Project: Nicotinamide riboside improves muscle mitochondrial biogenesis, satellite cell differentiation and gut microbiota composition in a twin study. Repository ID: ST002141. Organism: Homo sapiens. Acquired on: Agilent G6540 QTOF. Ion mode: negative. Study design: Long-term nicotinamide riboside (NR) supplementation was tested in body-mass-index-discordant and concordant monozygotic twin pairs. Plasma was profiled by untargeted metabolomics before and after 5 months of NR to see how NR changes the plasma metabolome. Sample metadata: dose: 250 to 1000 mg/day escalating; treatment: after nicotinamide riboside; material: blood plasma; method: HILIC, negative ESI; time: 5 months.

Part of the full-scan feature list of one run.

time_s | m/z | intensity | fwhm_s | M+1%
52 | 804.998 | 7.6e2 | 12 | -
52 | 606.997 | 8.8e2 | 20 | -
52 | 602.993 | 8.4e2 | 4 | -
52 | 544.994 | 8.3e2 | 5 | -
52 | 768.999 | 8.3e2 | 3 | -
52 | 286.994 | 8.3e2 | 8 | -
52 | 1009.015 | 8.0e2 | 11 | -
53 | 563.009 | 7.8e2 | 4 | -
54 | 354.998 | 1.0e3 | 6 | -
54 | 455.005 | 8.3e2 | 5 | -
54 | 785.005 | 8.1e2 | 22 | -
54 | 484.991 | 1.0e3 | 6 | -
54 | 518.994 | 9.2e2 | 10 | -
54 | 656.998 | 9.0e2 | 20 | -
54 | 873.003 | 8.1e2 | 8 | -
54 | 404.989 | 7.7e2 | 6 | -
54 | 658.994 | 7.7e2 | 15 | -
55 | 549.003 | 1.0e3 | 4 | -
55 | 304.988 | 8.9e2 | 11 | -
55 | 497.003 | 8.2e2 | 10 | -
55 | 840.999 | 7.9e2 | 13 | -
55 | 965.006 | 7.6e2 | 8 | -
56 | 454.995 | 1.1e3 | 7 | -
56 | 557.002 | 1.0e3 | 7 | -
56 | 601.006 | 1.0e3 | 6 | -
57 | 679.002 | 1.0e3 | 21 | -
57 | 344.983 | 1.0e3 | 5 | -
57 | 787.005 | 9.1e2 | 17 | -
57 | 875.010 | 8.7e2 | 15 | -
57 | 688.996 | 8.4e2 | 26 | -
57 | 296.995 | 7.8e2 | 2 | -
57 | 746.551 | 8.9e2 | 5 | -
57 | 510.994 | 8.7e2 | 4 | -
57 | 863.007 | 7.9e2 | 17 | -
58 | 352.991 | 9.6e2 | 6 | -
59 | 739.004 | 8.5e2 | 22 | -
59 | 402.993 | 7.8e2 | 5 | -
59 | 392.992 | 9.4e2 | 9 | -
59 | 424.986 | 9.2e2 | 9 | -
59 | 750.542 | 8.3e2 | 3 | -
